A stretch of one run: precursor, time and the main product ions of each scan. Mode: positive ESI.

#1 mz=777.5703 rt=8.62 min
777.5715 100

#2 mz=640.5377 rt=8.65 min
89.0604 100, 57.0707 30, 71.0863 28, 133.0863 24, 85.1019 18, 73.0656 8, 97.1020 6, 83.0862 5, 87.0447 5, 69.0706 4, 117.0916 3, 111.1173 3

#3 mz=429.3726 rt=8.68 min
81.0704 100, 95.0859 93, 429.3725 77, 175.1117 66, 411.3623 66, 69.0705 61, 57.0706 50, 71.0861 49, 109.1014 45, 159.1168 39, 97.1015 36, 83.0860 35, 107.0858 33, 85.1017 29, 157.1013 29, 123.1171 29, 135.1169 28, 393.3512 27, 121.1013 27, 111.1172 26, 147.1167 25, 133.1011 22, 145.1012 22, 311.2947 22, 163.1118 21, 149.1325 21, 161.0959 19, 149.0960 19, 229.1580 19, 173.1323 18, 93.0704 18, 137.1327 17, 119.0858 16, 253.1947 16, 171.1168 15, 105.0702 15

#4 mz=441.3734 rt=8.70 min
109.1014 100, 95.0859 92, 121.1013 50, 107.0859 44, 123.1170 43, 135.1169 36, 81.0705 35, 97.1017 35, 149.1327 31, 161.1325 27, 69.0705 27, 217.1949 25, 83.0859 24, 137.1324 22, 147.1168 22, 203.1793 21, 64.0596 21, 119.0858 19, 163.1476 18, 133.1012 17, 93.0704 15, 175.1481 14, 189.1639 14, 55.0549 14, 205.1950 13, 64.0635 13, 245.2263 12, 111.1172 12, 191.1799 11, 57.0706 11, 167.1066 10, 195.1381 10, 67.0547 10, 177.1638 10, 105.0703 9, 153.0915 8

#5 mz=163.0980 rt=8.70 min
163.0980 100, 122.0717 92, 54.0347 88, 81.0454 66, 136.0871 46, 95.0609 14, 123.0804 8, 121.0643 6, 140.0820 6, 121.0762 5, 146.0716 5, 120.0560 5, 82.0533 5, 97.0766 4, 110.0718 3, 56.0502 3, 107.0611 3

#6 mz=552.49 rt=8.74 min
89.0605 100, 71.0864 31, 57.0708 30, 133.0865 23, 85.1021 21, 69.0706 5, 73.0655 5, 97.1019 4, 90.0638 4

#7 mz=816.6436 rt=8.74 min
89.0605 100, 57.0709 34, 71.0864 31, 133.0864 22, 85.1020 18, 87.0448 14, 73.0656 10, 97.1021 6, 83.0863 6, 69.0707 5, 117.0918 4, 311.2961 4

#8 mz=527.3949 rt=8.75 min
527.3934 100, 89.0605 17, 133.0864 6, 57.0707 2, 71.0863 2, 85.1021 1, 243.1205 1, 87.0450 1

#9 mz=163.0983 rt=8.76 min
163.0982 100, 122.0718 98, 54.0347 91, 81.0455 69, 136.0873 50, 95.0610 12, 123.0802 8, 121.0643 8, 140.0822 6, 146.0718 6, 121.0764 5, 97.0765 4, 82.0533 4, 113.9644 4, 120.0562 3, 80.0376 3

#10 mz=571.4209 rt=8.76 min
571.4169 100, 89.0603 22, 133.0863 6, 57.0708 3, 60.0450 3, 71.0861 3, 85.1018 2, 287.1468 2, 87.0446 1, 262.2526 1, 90.0637 1

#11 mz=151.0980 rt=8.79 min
151.0978 100, 111.0795 66, 110.0717 51, 124.0872 16, 109.0765 15, 69.0454 14, 68.0502 13, 134.0715 12, 83.0609 8, 84.0562 7, 67.0298 6, 82.0658 5, 122.0714 5, 93.0454 4, 97.0766 4, 95.0609 3, 108.0561 3, 70.0659 3, 135.0919 3, 123.0914 3, 107.0608 3, 109.0653 3, 81.0454 3, 56.0501 2, 68.0332 2, 58.0659 2

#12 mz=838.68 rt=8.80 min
838.6898 100, 553.4073 3, 554.4112 2, 81.0705 1

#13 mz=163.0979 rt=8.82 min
163.0977 100, 122.0714 95, 54.0345 90, 81.0452 73, 136.0869 42, 95.0607 12, 121.0639 7, 121.0762 6, 123.0790 6, 140.0819 5, 82.0529 5, 97.0764 4, 146.0710 4, 113.9637 4, 120.0557 4

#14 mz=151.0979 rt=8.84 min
151.0977 100, 111.0794 72, 110.0716 49, 124.0871 17, 109.0765 17, 68.0501 13, 134.0714 13, 69.0453 12, 83.0609 9, 67.0297 8, 84.0563 6, 82.0657 6, 97.0764 4, 107.0606 4, 123.0919 3, 122.0715 3, 95.0608 3, 56.0502 3, 93.0452 3, 81.0452 3, 108.0561 3, 109.0643 2, 133.0761 2, 135.0917 2, 85.0768 2, 70.0659 2, 68.0332 2

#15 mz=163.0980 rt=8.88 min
163.0977 100, 122.0714 96, 54.0345 90, 81.0452 66, 136.0869 49, 95.0607 12, 121.0640 8, 140.0816 7, 123.0803 6, 97.0763 5, 146.0710 5, 121.0760 5, 64.0388 5, 113.9639 4, 82.0530 4, 120.0557 3, 80.0373 3, 68.0501 3

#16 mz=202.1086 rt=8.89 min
161.0822 100, 202.1090 18, 120.0559 16, 93.0453 6, 179.0928 6, 134.0716 6, 79.0297 5, 162.0887 5, 121.0640 4, 175.0975 4, 119.0608 3

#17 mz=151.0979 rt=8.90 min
151.0978 100, 111.0795 74, 110.0717 52, 109.0766 18, 124.0872 18, 68.0501 13, 69.0454 12, 134.0714 12, 83.0610 10, 67.0298 7, 110.0834 7, 84.0562 7, 82.0658 5, 122.0716 4, 123.0919 4, 97.0764 4, 107.0609 4, 93.0451 4, 95.0610 3, 81.0453 3, 135.0917 3, 68.0332 3, 56.0502 2

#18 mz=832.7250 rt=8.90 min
311.2945 100, 89.0602 13, 312.2980 10, 71.0862 5, 85.1018 3

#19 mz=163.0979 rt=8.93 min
163.0978 100, 122.0715 96, 54.0346 90, 81.0452 69, 136.0869 53, 95.0608 12, 121.0636 8, 121.0762 6, 123.0801 6, 140.0819 6, 97.0763 5, 113.9640 5, 146.0710 4, 82.0531 4, 120.0560 4, 80.0373 3

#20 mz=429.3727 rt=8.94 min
165.0911 100, 57.0706 22, 71.0861 19, 205.1221 15, 177.0910 15, 163.1119 15, 191.1069 13, 81.0704 12, 85.1016 12, 95.0860 12, 164.0832 12, 149.0963 11, 69.0706 10, 109.1017 10, 175.1119 8, 97.1017 6, 83.0860 6, 219.1381 6, 159.1166 5, 147.1169 5, 121.1012 5, 107.0857 5, 201.1283 5, 166.0944 5, 145.1013 4, 311.2941 4, 133.1013 4, 173.1328 4, 135.1172 4, 67.0548 4, 123.1168 3, 119.0857 3, 93.0703 3, 157.1012 3

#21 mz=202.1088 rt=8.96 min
161.0821 100, 120.0558 19, 202.1085 16, 93.0451 6, 79.0296 6, 179.0927 6, 162.0868 5, 134.0714 5, 121.0643 4, 175.0974 3

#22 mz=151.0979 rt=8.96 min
151.0977 100, 111.0795 73, 110.0717 51, 124.0871 17, 109.0765 14, 134.0713 13, 68.0501 12, 69.0454 11, 83.0609 11, 84.0562 7, 67.0298 6, 82.0657 6, 93.0452 4, 95.0609 4, 81.0454 4, 122.0714 4, 97.0766 3, 107.0609 3, 123.0921 3, 108.0562 3, 135.0920 3, 58.0659 3, 68.0331 3, 56.0503 3, 133.0758 3, 59.0611 2

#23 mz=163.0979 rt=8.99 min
163.0978 100, 122.0715 95, 54.0346 94, 81.0452 65, 136.0869 52, 95.0608 13, 123.0798 8, 121.0641 7, 121.0764 6, 140.0818 6, 146.0713 6, 97.0764 6, 113.9637 5, 82.0532 4, 68.0501 4, 80.0374 3

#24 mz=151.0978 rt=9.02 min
151.0977 100, 111.0794 69, 110.0716 51, 124.0871 17, 109.0765 17, 68.0501 12, 134.0713 12, 69.0454 11, 83.0609 10, 67.0297 7, 84.0561 6, 82.0656 5, 97.0764 5, 123.0918 4, 95.0608 4, 122.0714 4, 93.0451 4, 107.0609 3, 133.0760 3, 68.0331 3, 56.0501 3, 81.0451 3, 135.0917 3, 108.0561 3, 58.0657 2, 94.0654 2, 59.0611 2

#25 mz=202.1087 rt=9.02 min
161.0822 100, 202.1088 17, 120.0558 15, 162.0889 6, 93.0452 6, 134.0714 6, 179.0924 6, 79.0296 5, 64.0363 5, 121.0634 5, 68.0501 4, 175.0977 3

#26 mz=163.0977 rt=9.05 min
163.0977 100, 122.0714 96, 54.0345 84, 81.0452 63, 136.0869 50, 95.0607 13, 113.9639 8, 121.0637 8, 121.0763 7, 123.0799 7, 140.0819 6, 97.0764 5, 146.0713 5, 82.0531 5, 64.0450 4, 80.0373 4, 120.0556 3, 83.0609 3

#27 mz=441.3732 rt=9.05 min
95.0859 100, 109.1015 91, 121.1013 73, 97.1015 60, 135.1169 52, 107.0858 52, 123.1169 43, 69.0705 42, 81.0704 39, 55.0550 33, 149.1323 31, 133.1016 26, 83.0861 24, 137.1327 24, 147.1165 24, 119.0857 20, 161.1327 19, 205.1950 18, 175.1481 17, 231.2105 17, 163.1479 16, 167.1070 15, 93.0704 14, 105.0704 13, 181.1225 12, 57.0706 12, 111.1171 7, 193.1229 6, 71.0861 5, 245.2259 5, 207.1383 5, 67.0550 5, 189.1638 5, 217.1939 5, 261.1824 4, 96.0892 4

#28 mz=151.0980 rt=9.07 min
151.0976 100, 111.0793 76, 110.0716 50, 124.0870 17, 109.0764 16, 134.0713 12, 68.0500 12, 69.0453 9, 83.0608 9, 67.0297 8, 110.0833 7, 84.0561 6, 82.0656 6, 97.0764 4, 122.0713 4, 68.0331 4, 123.0918 3, 93.0451 3, 107.0607 3, 135.0916 3, 95.0606 3, 81.0452 3, 133.0759 3

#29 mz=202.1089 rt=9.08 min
161.0821 100, 202.1087 19, 120.0557 17, 64.0404 6, 93.0452 6, 134.0715 5, 179.0924 5, 162.0879 5, 79.0295 5, 121.0642 5, 175.0968 4, 119.0607 4, 68.0501 3

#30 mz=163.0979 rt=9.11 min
163.0976 100, 122.0714 92, 54.0345 83, 81.0452 58, 136.0868 47, 95.0607 11, 113.9639 11, 121.0639 7, 123.0791 7, 140.0815 6, 121.0760 5, 146.0711 5, 97.0763 5, 64.0126 5, 82.0530 4, 120.0556 3, 68.0501 3

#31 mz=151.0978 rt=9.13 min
151.0976 100, 111.0794 73, 110.0716 48, 124.0871 17, 109.0765 15, 134.0712 13, 68.0501 12, 83.0609 10, 69.0453 10, 67.0297 8, 110.0834 7, 84.0561 7, 82.0657 5, 97.0764 4, 122.0715 4, 95.0607 4, 123.0919 4, 68.0331 4, 135.0917 4, 93.0452 3, 107.0608 3, 56.0502 3, 81.0452 3, 94.0655 3, 63.9506 3, 133.0762 2, 85.0765 2, 63.9468 2

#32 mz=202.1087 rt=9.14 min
161.0821 100, 202.1087 17, 120.0558 15, 179.0927 6, 93.0452 6, 121.0639 5, 134.0711 5, 162.0892 4, 79.0296 4, 175.0971 3

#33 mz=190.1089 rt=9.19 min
149.0820 100, 148.0869 85, 107.0607 71, 190.1079 70, 80.0499 31, 150.0898 29, 173.0820 27, 163.0975 26, 66.0344 22, 122.0716 21, 108.0560 20, 67.0297 20, 110.0718 17, 109.0763 9, 111.0794 9, 95.0607 9, 123.0666 9, 124.0868 8, 147.0665 8, 167.0063 7, 136.0868 7, 81.0453 4, 134.0710 4, 121.0761 4, 108.0634 4, 83.0607 4, 162.1028 4, 150.1017 4, 97.0763 4, 146.0713 4, 132.0555 4

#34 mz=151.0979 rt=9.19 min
151.0976 100, 111.0794 71, 110.0716 47, 124.0871 17, 109.0764 16, 134.0712 12, 68.0501 12, 67.0297 10, 69.0453 9, 83.0608 8, 110.0835 7, 84.0561 7, 63.9024 5, 95.0608 5, 123.0918 4, 97.0765 4, 82.0656 4, 68.0331 4, 135.0917 4, 122.0715 3, 81.0451 3, 107.0608 3, 56.0502 3, 93.0452 3, 59.0610 2, 133.0757 2, 58.0658 2, 108.0562 2

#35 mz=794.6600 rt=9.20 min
794.6571 100, 509.3797 3, 510.3855 1, 95.0861 1

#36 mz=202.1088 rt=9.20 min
161.0821 100, 202.1087 21, 120.0557 16, 93.0452 6, 179.0929 6, 134.0714 6, 79.0296 5, 162.0892 5, 121.0637 4, 175.0974 4, 95.0608 3

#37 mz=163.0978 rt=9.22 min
122.0715 100, 163.0978 100, 54.0346 86, 81.0453 64, 136.0870 55, 95.0608 14, 113.9639 13, 123.0802 7, 121.0642 7, 121.0761 7, 146.0712 6, 82.0531 4, 140.0818 4, 97.0766 4, 72.9377 4, 68.0501 3, 80.0373 3, 120.0559 3

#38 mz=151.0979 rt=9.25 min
151.0976 100, 111.0794 74, 110.0715 49, 124.0870 18, 109.0764 15, 68.0501 13, 134.0713 12, 69.0453 9, 83.0609 9, 67.0297 8, 84.0561 6, 82.0656 5, 95.0608 4, 68.0330 4, 107.0605 4, 123.0918 4, 122.0713 4, 97.0765 3, 135.0917 3, 63.9055 3, 93.0450 3, 81.0452 3, 56.0502 3, 59.0611 3, 70.0657 2, 108.0558 2

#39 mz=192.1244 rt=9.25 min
192.1240 100, 149.0819 43, 151.0979 37, 150.1024 37, 110.0717 36, 175.0977 36, 109.0764 36, 152.1059 23, 134.0715 21, 111.0797 20, 112.0871 16, 95.0608 14, 97.0764 14, 135.1169 14, 136.0873 12, 68.0500 12, 124.0870 12, 111.0922 12, 148.0871 12, 83.0609 11, 121.1014 11, 133.0763 11, 109.1013 10, 56.0502 10, 107.0856 10, 122.0714 9, 81.0452 9, 95.0858 8, 176.1180 8, 123.0915 8, 82.0654 8, 151.1092 6, 125.0825 5, 98.0714 5, 135.0914 5, 150.0857 5

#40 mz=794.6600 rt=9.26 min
794.6577 100, 509.3775 3, 510.3873 1, 119.0859 1, 66.0120 1

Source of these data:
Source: Euphorbiaceae
Acquired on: Q-Exactive Plus
Preparation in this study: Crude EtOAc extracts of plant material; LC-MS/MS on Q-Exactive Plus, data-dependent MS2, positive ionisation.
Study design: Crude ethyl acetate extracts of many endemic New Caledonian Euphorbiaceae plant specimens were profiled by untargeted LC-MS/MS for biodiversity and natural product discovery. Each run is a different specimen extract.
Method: Q-Exactive Plus, ddMS2, positive mode
Setting: New Caledonia
Extract: ethyl acetate
Material: plant crude extract
Study: New Caledonian Euphorbiaceae part2
MassIVE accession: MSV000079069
